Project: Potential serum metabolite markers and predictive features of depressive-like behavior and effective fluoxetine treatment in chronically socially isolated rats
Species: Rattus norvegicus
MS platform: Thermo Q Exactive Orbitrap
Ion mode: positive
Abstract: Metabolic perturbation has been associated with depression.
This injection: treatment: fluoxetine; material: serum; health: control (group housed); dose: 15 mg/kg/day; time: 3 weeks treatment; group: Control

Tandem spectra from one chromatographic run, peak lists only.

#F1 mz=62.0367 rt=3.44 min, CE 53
62.0434,1.000|62.0371,0.601

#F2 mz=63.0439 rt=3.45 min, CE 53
63.0443,1.000|57.6764,0.015|58.9845,0.015|56.2355,0.013

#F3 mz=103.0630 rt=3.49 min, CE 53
61.0401,1.000|62.0434,0.470|62.0371,0.304

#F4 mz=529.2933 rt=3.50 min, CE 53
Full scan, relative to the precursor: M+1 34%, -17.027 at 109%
512.2694,1.000|91.0546,0.583|111.8989,0.449|105.0709,0.429

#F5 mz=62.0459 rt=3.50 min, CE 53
62.0434,1.000|62.0371,0.647

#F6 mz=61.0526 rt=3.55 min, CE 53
61.0401,1.000

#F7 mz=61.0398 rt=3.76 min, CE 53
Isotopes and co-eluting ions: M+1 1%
61.0401,1.000

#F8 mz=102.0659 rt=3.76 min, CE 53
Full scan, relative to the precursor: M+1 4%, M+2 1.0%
61.0401,1.000

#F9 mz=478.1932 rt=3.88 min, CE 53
221.1111,1.000|58.0656,0.766|222.1149,0.580|91.9511,0.420|71.9903,0.354|90.0373,0.347|174.1778,0.202|73.0111,0.183
86.9217,0.182|217.7479,0.165|64.9341,0.144|66.9935,0.143

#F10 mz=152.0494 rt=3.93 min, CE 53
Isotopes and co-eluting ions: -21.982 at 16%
61.0022,1.000|87.0177,0.329|105.0413,0.163|90.0004,0.117|108.0108,0.096|79.0257,0.069|58.9953,0.056|52.0002,0.055

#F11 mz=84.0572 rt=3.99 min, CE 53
56.0500,1.000|53.0805,0.380|59.2982,0.298

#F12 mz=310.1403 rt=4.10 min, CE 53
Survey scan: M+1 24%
243.0150,1.000|250.9110,0.992|281.8851,0.859|106.8649,0.797

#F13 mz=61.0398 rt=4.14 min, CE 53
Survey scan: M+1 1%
61.0401,1.000

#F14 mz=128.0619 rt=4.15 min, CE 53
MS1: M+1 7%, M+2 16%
128.0624,1.000|102.0468,0.104|115.9070,0.064|76.8899,0.054

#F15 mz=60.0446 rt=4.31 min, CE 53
60.0448,1.000|51.3357,0.010

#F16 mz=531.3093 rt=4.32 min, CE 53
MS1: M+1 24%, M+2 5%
126.0224,1.000|91.9533,0.731|496.2732,0.680|105.0705,0.671|81.0703,0.583|91.0546,0.554|505.0661,0.385|381.9285,0.374
67.0547,0.366|79.0546,0.310

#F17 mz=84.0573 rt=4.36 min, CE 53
56.0500,1.000|65.8812,0.517|53.9054,0.504

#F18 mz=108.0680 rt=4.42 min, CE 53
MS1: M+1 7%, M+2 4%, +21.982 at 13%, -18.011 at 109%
91.9505,1.000|102.2610,0.390|75.7825,0.330|60.4825,0.314|69.8776,0.310|55.2723,0.308|54.2936,0.304|52.9388,0.299
62.2130,0.298

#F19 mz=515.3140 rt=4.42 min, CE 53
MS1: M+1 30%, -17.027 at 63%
91.0547,1.000|417.9115,0.844|131.9201,0.750|91.9516,0.745|225.0643,0.735|51.9947,0.717|64.9397,0.698

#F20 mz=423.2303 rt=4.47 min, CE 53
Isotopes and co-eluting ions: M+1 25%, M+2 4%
423.2341,1.000|263.1225,0.361|144.0813,0.271|245.1115,0.252|132.0809,0.179|177.0480,0.137|131.0739,0.130|90.0378,0.129
130.0656,0.123|205.0799,0.121|71.9907,0.116|146.0969,0.109|117.0576,0.107|105.0701,0.106|51.9300,0.096|120.0813,0.096
88.0217,0.095|193.1202,0.092

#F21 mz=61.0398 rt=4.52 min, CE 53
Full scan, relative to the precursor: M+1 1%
61.0401,1.000

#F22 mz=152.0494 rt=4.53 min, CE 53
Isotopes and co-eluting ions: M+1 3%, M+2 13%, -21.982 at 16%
61.0021,1.000|87.0176,0.400|148.6978,0.161|130.6624,0.158|92.7642,0.148|75.3905,0.146

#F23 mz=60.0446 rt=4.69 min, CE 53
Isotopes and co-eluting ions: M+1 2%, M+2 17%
60.0448,1.000|57.8966,0.012

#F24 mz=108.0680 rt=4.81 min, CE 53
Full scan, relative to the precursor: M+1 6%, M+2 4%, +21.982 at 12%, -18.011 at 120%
100.7964,1.000|102.6127,0.949|71.1378,0.943|71.3379,0.937|54.5963,0.921|98.4849,0.875|65.7332,0.872|59.8933,0.825

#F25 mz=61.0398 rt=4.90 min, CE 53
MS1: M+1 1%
61.0401,1.000

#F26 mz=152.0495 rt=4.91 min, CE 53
61.0022,1.000|87.0177,0.416|105.0418,0.186|141.1162,0.151|101.1167,0.130|75.0220,0.127

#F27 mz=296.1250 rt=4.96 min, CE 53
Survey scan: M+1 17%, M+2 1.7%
256.0501,1.000|239.7313,0.898|130.5311,0.892|162.4391,0.865|180.5773,0.778|62.2548,0.746|91.7214,0.701|87.3519,0.677

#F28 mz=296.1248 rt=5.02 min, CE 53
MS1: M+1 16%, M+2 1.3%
131.7289,1.000|253.9034,0.990|108.2211,0.942|283.5678,0.928|262.8043,0.923|52.4041,0.918|250.5938,0.908|75.3783,0.854
149.6687,0.842

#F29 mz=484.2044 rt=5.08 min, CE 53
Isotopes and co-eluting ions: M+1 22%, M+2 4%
84.0447,1.000|359.3402,0.553|296.1265,0.550|130.0501,0.532|85.0928,0.359|72.8925,0.322

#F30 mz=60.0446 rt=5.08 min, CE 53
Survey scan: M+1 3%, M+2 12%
60.0448,1.000|60.0812,0.225

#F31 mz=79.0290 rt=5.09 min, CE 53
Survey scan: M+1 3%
52.0187,1.000

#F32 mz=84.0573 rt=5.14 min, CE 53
56.0501,1.000|55.9137,0.170|52.9830,0.155

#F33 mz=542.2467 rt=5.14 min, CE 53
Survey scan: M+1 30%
82.0654,1.000|91.9493,0.760|179.1332,0.415|170.0824,0.394|304.7560,0.357|128.0709,0.339

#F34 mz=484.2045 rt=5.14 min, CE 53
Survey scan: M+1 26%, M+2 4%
91.9488,1.000|91.9534,0.990|136.1613,0.689|146.1182,0.665

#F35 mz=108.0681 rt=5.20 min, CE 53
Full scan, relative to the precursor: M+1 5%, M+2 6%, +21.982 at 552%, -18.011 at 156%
84.1542,1.000

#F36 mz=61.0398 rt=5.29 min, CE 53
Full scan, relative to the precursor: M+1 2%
61.0401,1.000

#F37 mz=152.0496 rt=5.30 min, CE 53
61.0021,1.000|87.0179,0.383|105.0410,0.146|90.0002,0.117|108.0114,0.109|152.0510,0.104|75.0775,0.081

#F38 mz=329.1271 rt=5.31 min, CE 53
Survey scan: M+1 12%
122.0719,1.000|329.1294,0.859|81.0450,0.708|91.9496,0.468|127.0281,0.368|54.0343,0.326|106.9919,0.316

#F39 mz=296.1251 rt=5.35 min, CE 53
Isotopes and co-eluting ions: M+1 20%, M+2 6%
233.2365,1.000|98.1104,0.991|153.1470,0.972|249.1057,0.962|197.8754,0.891|116.0055,0.858|247.8396,0.849|119.8333,0.847

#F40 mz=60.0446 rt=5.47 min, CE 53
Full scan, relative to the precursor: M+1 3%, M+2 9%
60.0449,1.000|60.0812,0.195

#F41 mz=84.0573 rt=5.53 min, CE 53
56.0500,1.000|77.0095,0.179

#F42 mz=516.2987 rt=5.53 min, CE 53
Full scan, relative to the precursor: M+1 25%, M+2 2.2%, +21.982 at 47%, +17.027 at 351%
91.9499,1.000|480.2752,0.856|79.0544,0.571|93.0702,0.562|499.1971,0.511|73.0244,0.444|104.8677,0.434

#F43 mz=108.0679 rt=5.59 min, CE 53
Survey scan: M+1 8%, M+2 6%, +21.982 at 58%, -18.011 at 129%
71.8522,1.000|99.8792,0.970|56.6305,0.895|63.4388,0.881

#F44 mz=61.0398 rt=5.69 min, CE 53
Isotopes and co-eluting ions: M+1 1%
61.0401,1.000

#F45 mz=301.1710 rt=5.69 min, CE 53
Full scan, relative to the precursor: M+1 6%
92.1107,1.000|134.1210,0.925|74.0868,0.519|255.8023,0.366

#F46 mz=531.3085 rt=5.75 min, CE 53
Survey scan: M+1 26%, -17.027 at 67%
244.2150,1.000|91.9508,0.980|417.7187,0.957|183.1577,0.946|148.9875,0.930|234.2406,0.880

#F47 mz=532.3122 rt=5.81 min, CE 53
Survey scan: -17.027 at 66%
91.9521,1.000|302.7688,0.425|341.1563,0.412|298.7850,0.364|91.9470,0.355|110.9125,0.326|67.0613,0.317

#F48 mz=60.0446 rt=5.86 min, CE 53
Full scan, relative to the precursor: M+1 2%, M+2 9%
60.0449,1.000|60.0813,0.182

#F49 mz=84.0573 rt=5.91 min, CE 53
56.0499,1.000|75.9645,0.249

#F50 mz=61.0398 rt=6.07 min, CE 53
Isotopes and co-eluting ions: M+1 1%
61.0401,1.000

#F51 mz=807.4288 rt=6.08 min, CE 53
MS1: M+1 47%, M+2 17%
294.1544,1.000|86.0967,0.918|128.1072,0.617|85.0287,0.395|689.2289,0.382|69.0704,0.363|653.3153,0.339|59.0371,0.332
397.4409,0.328|105.9704,0.291|60.0908,0.269

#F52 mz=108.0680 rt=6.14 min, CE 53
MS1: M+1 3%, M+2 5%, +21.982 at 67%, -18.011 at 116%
75.7277,1.000|78.8569,0.989|51.1832,0.753

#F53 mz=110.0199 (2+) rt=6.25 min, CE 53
146.9768,1.000|72.9372,0.998|177.4080,0.928|85.5974,0.858|158.4844,0.815|56.7226,0.810|77.1230,0.734|59.6282,0.721

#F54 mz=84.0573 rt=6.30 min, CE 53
56.0499,1.000|79.9363,0.254

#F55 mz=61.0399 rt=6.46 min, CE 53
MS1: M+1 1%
61.0401,1.000

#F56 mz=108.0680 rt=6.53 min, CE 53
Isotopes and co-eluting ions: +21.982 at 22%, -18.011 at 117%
91.9522,1.000|89.8647,0.443|83.0334,0.433

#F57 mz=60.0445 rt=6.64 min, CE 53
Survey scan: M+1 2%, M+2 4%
60.0449,1.000|60.0813,0.105

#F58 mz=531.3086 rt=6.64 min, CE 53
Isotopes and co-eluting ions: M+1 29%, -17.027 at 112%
91.9498,1.000|105.0703,0.939|514.2872,0.845|81.0701,0.818|478.2669,0.790|496.2721,0.777|79.0545,0.769|67.0545,0.757
440.8280,0.666|77.9545,0.572|95.0496,0.568|93.0704,0.522|71.0014,0.429

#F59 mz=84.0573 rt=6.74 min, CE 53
56.0500,1.000|74.0965,0.227

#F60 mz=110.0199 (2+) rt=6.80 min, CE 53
65.0388,1.000|130.8255,0.771|118.3042,0.763|178.2300,0.757|81.9593,0.678|57.4152,0.639|63.1465,0.612|67.5567,0.579
